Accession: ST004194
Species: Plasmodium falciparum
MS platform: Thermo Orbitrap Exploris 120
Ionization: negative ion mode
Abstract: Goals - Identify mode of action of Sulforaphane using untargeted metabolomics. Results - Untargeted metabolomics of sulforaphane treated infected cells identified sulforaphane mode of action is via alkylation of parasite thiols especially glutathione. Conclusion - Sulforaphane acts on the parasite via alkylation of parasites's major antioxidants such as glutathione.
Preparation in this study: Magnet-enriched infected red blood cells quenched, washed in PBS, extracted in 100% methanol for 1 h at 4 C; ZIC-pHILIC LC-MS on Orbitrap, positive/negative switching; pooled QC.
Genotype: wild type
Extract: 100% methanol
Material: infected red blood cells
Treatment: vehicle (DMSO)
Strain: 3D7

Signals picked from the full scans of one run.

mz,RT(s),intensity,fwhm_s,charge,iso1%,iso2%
294.851,891,7.2e4,15,-,-,-
278.852,891,6.9e4,16,-,-,-
360.797,891,6.9e4,16,-,-,-
480.737,893,5.9e4,10,-,-,-
220.887,895,3.2e5,15,-,-,-
165.041,896,1.7e5,10,-,-,-
342.825,896,9.0e4,11,-,-,-
195.051,896,6.5e4,37,-,-,-
254.863,898,9.5e4,16,-,-,-
488.309,899,4.2e5,37,-,-,-
307.151,899,3.6e5,16,1,14,-
260.880,899,1.1e5,13,-,-,-
611.403,899,1.1e5,37,-,-,-
93.020,899,6.6e4,18,-,-,-
489.303,900,5.1e5,36,1,30,6
165.041,900,1.4e5,14,-,-,-
172.917,900,5.9e4,26,-,-,-
516.331,902,1.3e5,22,1,15,-
238.889,902,5.8e4,15,-,-,-
204.913,903,7.5e4,17,-,-,-
172.958,904,5.5e5,26,-,-,-
100.986,905,9.3e4,24,-,-,-
191.020,906,3.0e5,13,-,-,-
74.994,906,1.4e5,167,-,-,-
165.019,907,5.3e5,79,-,-,-
166.984,907,3.2e5,22,-,-,-
121.041,907,9.9e4,15,-,-,-
154.947,907,9.3e4,25,-,-,-
547.317,907,7.3e4,25,-,-,-
729.521,907,7.2e4,20,1,43,-
745.513,907,6.0e4,18,-,-,-
478.791,908,7.2e4,8,-,-,-
548.311,908,6.5e4,24,-,-,-
398.824,909,1.2e5,8,-,-,-
175.025,911,7.5e4,23,-,-,-
93.020,911,5.9e4,28,-,-,-
203.056,912,6.3e4,122,-,-,-
340.840,913,2.4e5,8,-,-,-
356.814,913,1.1e5,8,-,-,-
121.041,914,8.4e4,6,-,-,-
362.822,914,6.0e4,7,-,-,-
171.030,915,6.2e4,21,-,-,-
131.082,917,2.5e5,4,-,-,-
71.014,918,8.5e4,282,-,-,-
165.041,919,1.3e5,12,-,-,-
121.041,921,9.4e4,8,-,-,-
117.929,923,1.9e5,23,1,10,-
272.883,924,1.9e5,20,-,-,-
298.829,924,1.0e5,11,-,-,-
147.030,924,9.3e4,93,-,-,-
114.934,924,7.7e4,24,-,-,-
149.009,925,2.5e5,12,-,-,-
196.976,925,2.1e5,7,-,-,-
192.911,925,1.4e5,20,-,-,-
121.041,925,9.0e4,12,-,-,-
216.854,925,9.0e4,10,-,-,-
260.861,925,7.7e4,9,-,-,-
196.903,925,7.7e4,20,-,-,-
152.986,925,6.9e4,10,-,-,-
134.895,925,6.8e4,9,-,-,-
138.971,925,6.6e4,10,-,-,-
294.831,925,5.9e4,8,-,-,-
138.932,925,5.9e4,10,-,-,-
195.906,926,4.7e5,23,1,8,-
276.847,926,2.8e5,10,-,-,-
249.876,926,2.4e5,8,-,-,-
274.872,926,1.4e5,7,-,-,-
165.041,926,1.4e5,6,-,-,-
358.850,926,9.2e4,11,-,-,-
196.885,926,8.6e4,6,-,-,-
279.847,926,7.8e4,10,-,-,-
210.992,926,6.9e4,8,-,-,-
483.202,926,6.9e4,6,-,-,-
500.773,927,3.7e5,7,-,-,-
549.296,927,3.3e5,7,1,25,-
298.858,927,3.0e5,6,-,-,-
196.895,927,2.4e5,8,-,-,-
257.865,927,2.2e5,6,-,-,-
174.937,927,2.2e5,6,-,-,-
143.916,927,1.8e5,25,-,-,-
394.846,927,1.6e5,6,-,-,-
268.856,927,1.6e5,7,-,-,-
278.872,927,1.6e5,11,1,15,-
260.867,927,1.6e5,9,2,21,-
282.855,927,1.4e5,12,-,-,-
118.942,927,1.2e5,8,-,-,-
338.817,927,1.2e5,5,-,-,-
252.915,927,1.1e5,7,-,-,-
522.755,927,1.1e5,8,-,-,-
300.854,927,1.1e5,12,-,-,-
376.836,927,9.1e4,6,-,-,-
516.748,927,8.6e4,7,-,-,-
271.858,927,8.0e4,9,-,-,-
500.760,927,6.9e4,7,-,-,-
158.926,927,6.7e4,7,-,-,-
522.742,927,6.5e4,8,-,-,-
469.186,927,5.9e4,6,-,-,-
111.009,928,1.6e5,12,-,-,-
276.839,928,1.3e5,10,-,-,-
117.019,931,2.9e5,16,-,-,-
165.041,933,1.3e5,6,-,-,-
112.937,936,6.7e4,12,-,-,-
165.041,940,1.2e5,6,-,-,-
121.041,940,8.7e4,6,-,-,-
263.097,943,2.5e5,27,-,-,-
165.041,944,1.5e5,7,-,-,-
121.041,944,9.1e4,7,-,-,-
93.020,945,7.2e4,22,-,-,-
598.438,946,6.1e4,11,-,-,-
513.329,947,5.7e5,23,-,-,-
370.235,947,7.2e4,31,1,24,-
185.091,947,6.8e4,10,-,-,-
313.089,947,6.5e4,7,-,-,-
319.063,948,3.5e5,9,-,-,-
203.089,948,1.2e5,13,1,11,16
371.266,948,8.3e4,11,-,-,-
219.066,948,8.3e4,12,-,-,-
224.166,948,8.0e4,33,-,-,-
169.098,949,2.5e5,33,-,-,-
597.435,949,1.6e5,12,-,-,-
331.184,949,6.4e4,7,-,-,-
117.019,950,3.8e5,52,-,-,-
166.984,950,3.2e5,17,-,-,-
165.041,950,1.4e5,6,-,-,-
313.186,950,1.1e5,11,-,-,-
80.965,951,3.9e5,25,-,-,-
569.265,951,3.3e5,30,1,40,6
187.097,952,9.5e4,189,-,-,-
128.035,953,1.4e5,175,-,-,-
165.041,956,1.3e5,31,-,-,-
166.984,968,3.6e5,11,-,-,-
93.020,968,6.6e4,6,-,-,-
121.041,973,8.1e4,16,-,-,-
133.014,975,5.8e5,11,-,-,-
80.965,981,4.0e5,22,-,-,-
166.054,982,4.0e5,4,-,-,-
95.976,983,6.4e4,34,-,-,-
173.045,984,1.0e5,116,-,-,-
195.906,985,3.7e5,9,-,-,-
272.883,985,2.7e5,8,-,-,-
133.014,986,4.9e5,6,-,-,-
284.920,986,6.8e4,8,-,-,-
196.903,986,6.4e4,5,-,-,-
93.020,986,6.0e4,10,-,-,-
166.054,988,4.1e5,16,-,-,-
133.014,995,4.9e5,10,-,-,-
80.965,995,3.6e5,30,-,-,-
229.062,998,9.9e4,23,-,-,-
347.216,999,7.4e4,13,-,-,-
369.198,1000,1.4e5,14,1,12,-
167.983,1001,1.1e5,30,-,-,-
239.140,1002,2.8e5,132,-,-,-
372.222,1002,2.8e5,106,-,-,-
131.083,1002,2.5e5,16,1,7,8
195.086,1002,1.5e5,19,-,-,-
597.387,1002,1.3e5,61,-,-,-
384.192,1002,1.1e5,17,1,23,-
213.084,1002,9.0e4,21,-,-,-
460.190,1002,6.8e4,19,-,-,-
187.061,1003,7.0e4,120,-,-,-
164.035,1003,2.2e5,137,-,-,-
184.994,1005,9.1e4,48,-,-,-
165.019,1008,4.6e5,87,-,-,-
170.082,1015,6.8e4,135,-,-,-
90.971,1018,1.9e5,167,-,-,-
121.041,1018,7.4e4,7,-,-,-
254.884,1024,1.0e5,43,-,-,-
166.054,1026,5.0e5,28,-,-,-
234.872,1026,6.7e4,60,-,-,-
273.891,1027,7.2e4,27,-,-,-
272.894,1028,1.6e5,45,-,-,-
448.230,1028,1.5e5,87,-,-,-
117.929,1034,1.2e5,9,-,-,-
195.906,1035,5.7e5,5,1,9,-
272.883,1035,3.7e5,5,-,-,-
80.965,1035,3.4e5,16,-,-,-
192.911,1035,1.5e5,12,-,-,-
284.920,1035,1.0e5,6,-,-,-
485.160,1035,8.1e4,14,-,-,-
273.883,1035,7.6e4,4,-,-,-
196.903,1035,7.1e4,8,-,-,-
121.041,1037,7.5e4,5,-,-,-
121.041,1041,6.7e4,7,-,-,-
116.929,1042,6.6e5,7,-,-,-
237.871,1046,7.0e4,48,-,-,-
238.870,1046,6.7e4,55,-,-,-
240.871,1048,1.0e5,56,-,-,-
121.041,1048,8.0e4,8,-,-,-
166.054,1049,5.3e5,27,-,-,-
166.054,1059,6.2e5,11,-,-,-
611.403,1061,2.1e5,31,1,32,-
327.181,1061,1.1e5,10,1,19,-
242.176,1062,1.0e5,13,-,-,-
220.971,1062,8.8e4,4,-,-,-
356.171,1063,6.1e5,6,1,21,-
310.902,1063,6.0e5,5,-,-,-
292.891,1063,4.7e5,5,-,-,-
154.947,1063,4.5e5,5,-,-,-
127.948,1063,4.1e5,5,-,-,-
235.953,1063,3.9e5,5,-,-,-
